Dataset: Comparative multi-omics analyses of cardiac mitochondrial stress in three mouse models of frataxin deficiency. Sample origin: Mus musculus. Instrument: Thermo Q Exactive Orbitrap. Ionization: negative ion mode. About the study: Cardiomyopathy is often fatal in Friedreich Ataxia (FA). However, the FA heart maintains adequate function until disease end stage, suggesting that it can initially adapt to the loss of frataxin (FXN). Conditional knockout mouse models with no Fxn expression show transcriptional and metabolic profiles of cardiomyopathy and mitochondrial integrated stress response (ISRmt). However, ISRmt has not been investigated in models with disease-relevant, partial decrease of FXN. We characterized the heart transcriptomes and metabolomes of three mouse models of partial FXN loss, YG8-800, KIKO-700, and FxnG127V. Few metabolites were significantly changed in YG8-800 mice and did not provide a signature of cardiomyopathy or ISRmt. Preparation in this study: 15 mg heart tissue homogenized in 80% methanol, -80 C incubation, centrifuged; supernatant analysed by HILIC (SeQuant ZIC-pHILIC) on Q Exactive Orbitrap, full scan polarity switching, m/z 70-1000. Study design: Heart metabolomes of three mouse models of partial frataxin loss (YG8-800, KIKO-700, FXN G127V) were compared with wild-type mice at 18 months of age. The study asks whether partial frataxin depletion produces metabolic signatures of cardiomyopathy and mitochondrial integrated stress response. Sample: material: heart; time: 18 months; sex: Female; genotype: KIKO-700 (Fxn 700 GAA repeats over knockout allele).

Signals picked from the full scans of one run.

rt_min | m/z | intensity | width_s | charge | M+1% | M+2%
16.35 | 117.024 | 1.2e4 | 72 | - | - | -
16.35 | 141.067 | 1.2e4 | 8 | - | - | -
16.37 | 174.102 | 2.0e4 | 22 | - | - | -
16.37 | 199.097 | 1.3e4 | 62 | - | - | -
16.40 | 172.958 | 4.4e4 | 88 | - | - | -
16.40 | 375.066 | 2.1e4 | 27 | - | - | -
16.42 | 137.044 | 1.6e4 | 151 | - | - | -
16.44 | 176.035 | 4.9e4 | 412 | - | - | -
16.46 | 177.032 | 2.9e4 | 36 | - | - | -
16.46 | 205.025 | 1.3e4 | 167 | - | - | -
16.49 | 150.001 | 2.5e4 | 15 | - | - | -
16.49 | 148.023 | 1.7e4 | 142 | - | - | -
16.51 | 178.050 | 4.4e4 | 385 | - | - | -
16.51 | 158.939 | 1.2e4 | 16 | - | - | -
16.53 | 175.040 | 1.6e4 | 119 | - | - | -
16.53 | 187.061 | 1.2e4 | 38 | - | - | -
16.55 | 394.906 | 2.0e4 | 165 | - | - | -
16.55 | 119.025 | 1.8e4 | 94 | - | - | -
16.55 | 183.066 | 1.8e4 | 58 | - | - | -
16.55 | 256.236 | 1.3e4 | 28 | - | - | -
16.55 | 136.991 | 1.3e4 | 34 | - | - | -
16.60 | 128.018 | 1.9e4 | 171 | - | - | -
16.60 | 157.033 | 1.2e4 | 42 | - | - | -
16.62 | 196.895 | 1.8e4 | 49 | - | - | -
16.62 | 205.072 | 1.4e4 | 175 | - | - | -
16.64 | 155.035 | 3.6e4 | 291 | - | - | -
16.64 | 154.993 | 1.9e4 | 273 | - | - | -
16.64 | 184.938 | 1.5e4 | 41 | - | - | -
16.64 | 161.913 | 1.2e4 | 20 | - | - | -
16.67 | 196.984 | 2.0e4 | 38 | - | - | -
16.67 | 154.023 | 1.4e4 | 18 | - | - | -
16.69 | 196.903 | 4.0e4 | 80 | - | - | -
16.69 | 273.883 | 2.1e4 | 60 | - | - | -
16.69 | 216.854 | 1.7e4 | 34 | - | - | -
16.69 | 191.046 | 1.3e4 | 80 | - | - | -
16.69 | 253.093 | 1.3e4 | 23 | - | - | -
16.71 | 272.883 | 9.3e4 | 68 | - | - | -
16.71 | 171.030 | 1.7e4 | 138 | - | - | -
16.73 | 134.897 | 2.2e4 | 40 | - | - | -
16.73 | 169.098 | 2.0e4 | 288 | - | - | -
16.76 | 158.127 | 1.4e4 | 110 | - | - | -
16.76 | 129.970 | 1.2e4 | 22 | - | - | -
16.78 | 203.046 | 1.2e4 | 35 | - | - | -
16.80 | 328.925 | 4.4e4 | 75 | - | - | -
16.80 | 250.948 | 3.0e4 | 95 | - | - | -
16.80 | 193.062 | 1.5e4 | 210 | - | - | -
16.80 | 408.891 | 1.3e4 | 19 | - | - | -
16.83 | 276.941 | 1.9e4 | 94 | - | - | -
16.83 | 132.982 | 1.9e4 | 172 | - | - | -
16.83 | 342.966 | 1.4e4 | 53 | - | - | -
16.85 | 192.958 | 1.6e4 | 165 | - | - | -
16.85 | 168.041 | 1.2e4 | 91 | - | - | -
16.89 | 283.028 | 5.2e4 | 96 | - | - | -
16.89 | 177.034 | 2.3e4 | 58 | - | - | -
16.89 | 110.044 | 1.6e4 | 237 | - | - | -
16.92 | 144.981 | 1.5e4 | 195 | - | - | -
16.92 | 122.036 | 1.4e4 | 64 | - | - | -
16.94 | 292.958 | 4.3e4 | 98 | - | - | -
16.94 | 312.903 | 1.4e4 | 61 | - | - | -
16.94 | 127.076 | 1.3e4 | 94 | - | - | -
16.96 | 256.991 | 4.9e4 | 157 | - | - | -
16.96 | 89.027 | 2.5e4 | 29 | - | - | -
16.96 | 296.984 | 1.2e4 | 18 | - | - | -
16.98 | 192.911 | 5.1e4 | 79 | - | - | -
16.98 | 159.102 | 2.2e4 | 289 | - | - | -
16.98 | 128.040 | 1.9e4 | 35 | - | - | -
16.98 | 358.943 | 1.6e4 | 63 | - | - | -
16.98 | 128.031 | 1.5e4 | 11 | - | - | -
16.98 | 434.928 | 1.3e4 | 48 | - | - | -
16.98 | 192.103 | 1.2e4 | 31 | - | - | -
16.98 | 186.041 | 1.2e4 | 20 | - | - | -
17.01 | 169.050 | 2.4e4 | 289 | - | - | -
17.03 | 222.028 | 3.6e4 | 171 | - | - | -
17.03 | 122.033 | 3.4e4 | 289 | - | - | -
17.03 | 374.961 | 1.5e4 | 60 | - | - | -
17.03 | 122.061 | 1.3e4 | 95 | - | - | -
17.03 | 99.028 | 1.2e4 | 31 | - | - | -
17.05 | 123.056 | 6.8e4 | 413 | - | - | -
17.05 | 137.892 | 3.1e4 | 75 | - | - | -
17.05 | 150.001 | 2.7e4 | 33 | - | - | -
17.05 | 152.071 | 1.7e4 | 179 | - | - | -
17.05 | 196.910 | 1.4e4 | 54 | - | - | -
17.05 | 232.082 | 1.2e4 | 30 | - | - | -
17.07 | 152.035 | 1.1e5 | 561 | - | - | -
17.07 | 125.024 | 7.6e4 | 390 | - | - | -
17.07 | 163.040 | 4.8e4 | 299 | - | - | -
17.07 | 120.035 | 3.4e4 | 187 | - | - | -
17.07 | 177.032 | 3.1e4 | 83 | - | - | -
17.07 | 96.987 | 2.1e4 | 181 | - | - | -
17.07 | 160.040 | 2.0e4 | 289 | - | - | -
17.07 | 206.046 | 1.5e4 | 164 | - | - | -
17.07 | 206.010 | 1.3e4 | 31 | - | - | -
17.10 | 121.031 | 9.6e4 | 265 | - | - | -
17.10 | 108.045 | 7.1e4 | 292 | - | - | -
17.10 | 94.030 | 6.8e4 | 413 | - | - | -
17.10 | 174.992 | 6.0e4 | 251 | - | - | -
17.10 | 150.056 | 5.6e4 | 293 | - | - | -
17.10 | 149.024 | 5.3e4 | 364 | - | - | -
17.10 | 291.027 | 3.6e4 | 273 | - | - | -
17.10 | 197.057 | 1.5e4 | 49 | - | - | -
17.10 | 195.041 | 1.4e4 | 41 | - | - | -
17.10 | 125.061 | 1.4e4 | 80 | - | - | -
17.10 | 173.118 | 1.3e4 | 96 | - | - | -
17.12 | 334.969 | 1.5e4 | 87 | - | - | -
17.12 | 137.072 | 1.4e4 | 38 | - | - | -
17.12 | 118.933 | 1.3e4 | 33 | - | - | -
17.12 | 452.938 | 1.3e4 | 37 | - | - | -
17.12 | 196.025 | 1.2e4 | 10 | - | - | -
17.14 | 169.025 | 1.5e4 | 228 | - | - | -
17.14 | 158.939 | 1.4e4 | 30 | - | - | -
17.14 | 193.050 | 1.2e4 | 45 | - | - | -
17.17 | 150.019 | 5.9e4 | 414 | - | - | -
17.17 | 132.900 | 4.6e4 | 72 | - | - | -
17.17 | 118.927 | 3.7e4 | 72 | - | - | -
17.17 | 172.970 | 1.2e4 | 10 | - | - | -
17.21 | 135.895 | 1.0e5 | 75 | - | - | -
17.21 | 134.897 | 2.6e4 | 37 | - | - | -
17.21 | 114.030 | 1.8e4 | 98 | - | - | -
17.21 | 200.056 | 1.5e4 | 80 | - | - | -
17.21 | 125.047 | 1.3e4 | 8 | - | - | -
17.23 | 114.934 | 7.2e4 | 61 | - | - | -
17.23 | 175.051 | 2.0e4 | 148 | - | - | -
17.23 | 202.987 | 1.6e4 | 175 | - | - | -
17.23 | 106.041 | 1.5e4 | 176 | - | - | -
17.26 | 203.023 | 4.4e4 | 282 | - | - | -
17.26 | 92.034 | 2.0e4 | 177 | - | - | -
17.26 | 105.038 | 1.8e4 | 218 | - | - | -
17.26 | 166.062 | 1.4e4 | 60 | - | - | -
17.26 | 209.056 | 1.3e4 | 12 | - | - | -
17.26 | 181.014 | 1.2e4 | 12 | - | - | -
17.28 | 177.019 | 4.2e4 | 412 | - | - | -
17.28 | 121.041 | 2.4e4 | 185 | - | - | -
17.28 | 128.030 | 1.8e4 | 73 | - | - | -
17.28 | 141.011 | 1.7e4 | 45 | - | - | -
17.28 | 117.015 | 1.3e4 | 99 | - | - | -
17.28 | 198.931 | 1.2e4 | 18 | - | - | -
17.30 | 149.061 | 5.6e4 | 414 | - | - | -
17.30 | 89.046 | 1.2e4 | 34 | - | - | -
17.30 | 145.014 | 1.2e4 | 22 | - | - | -
17.30 | 173.035 | 1.2e4 | 7 | - | - | -
17.32 | 109.029 | 6.9e4 | 247 | - | - | -
17.32 | 391.021 | 5.0e4 | 219 | - | - | -
17.35 | 100.985 | 1.8e4 | 33 | - | - | -
17.35 | 231.006 | 1.6e4 | 128 | - | - | -
17.35 | 185.057 | 1.2e4 | 14 | - | - | -
17.37 | 150.001 | 2.3e4 | 19 | - | - | -
17.37 | 170.082 | 1.4e4 | 196 | - | - | -
17.37 | 342.979 | 1.3e4 | 22 | - | - | -
17.37 | 200.954 | 1.2e4 | 25 | - | - | -
17.39 | 260.976 | 8.5e4 | 168 | - | - | -
17.39 | 365.031 | 2.6e4 | 54 | - | - | -
17.39 | 119.947 | 1.8e4 | 122 | - | - | -
17.39 | 219.007 | 1.7e4 | 96 | - | - | -
17.39 | 447.035 | 1.6e4 | 34 | - | - | -
17.39 | 440.946 | 1.3e4 | 37 | - | - | -
17.39 | 136.015 | 1.3e4 | 44 | - | - | -
17.39 | 97.041 | 1.2e4 | 22 | - | - | -
17.42 | 223.020 | 1.4e5 | 44 | - | - | -
17.42 | 143.991 | 5.7e4 | 48 | 1 | 18 | -
17.42 | 299.006 | 5.7e4 | 98 | - | - | -
17.42 | 263.012 | 4.2e4 | 26 | - | - | -
17.42 | 364.960 | 4.0e4 | 26 | - | - | -
17.42 | 135.031 | 3.8e4 | 30 | - | - | -
17.42 | 381.009 | 3.0e4 | 61 | - | - | -
17.42 | 446.964 | 2.0e4 | 31 | - | - | -
17.44 | 214.981 | 3.3e4 | 108 | - | - | -
17.44 | 345.015 | 2.3e4 | 23 | - | - | -
17.44 | 207.009 | 2.0e4 | 91 | - | - | -
17.44 | 141.023 | 2.0e4 | 14 | - | - | -
17.44 | 406.902 | 1.9e4 | 130 | - | - | -
17.44 | 243.062 | 1.3e4 | 48 | - | - | -
17.44 | 120.045 | 1.3e4 | 71 | - | - | -
17.44 | 125.047 | 1.2e4 | 11 | - | - | -
17.46 | 305.023 | 6.2e4 | 35 | - | - | -
17.46 | 208.061 | 1.9e4 | 292 | - | - | -
17.46 | 118.030 | 1.8e4 | 160 | - | - | -
17.46 | 181.050 | 1.7e4 | 177 | - | - | -
17.46 | 100.012 | 1.6e4 | 104 | - | - | -
17.48 | 263.035 | 7.0e4 | 183 | - | - | -
17.48 | 282.958 | 6.9e4 | 52 | - | - | -
17.48 | 161.024 | 4.0e4 | 185 | - | - | -
17.51 | 127.001 | 9.8e4 | 63 | - | - | -
17.51 | 143.021 | 2.5e4 | 58 | - | - | -
17.51 | 144.038 | 1.8e4 | 260 | - | - | -
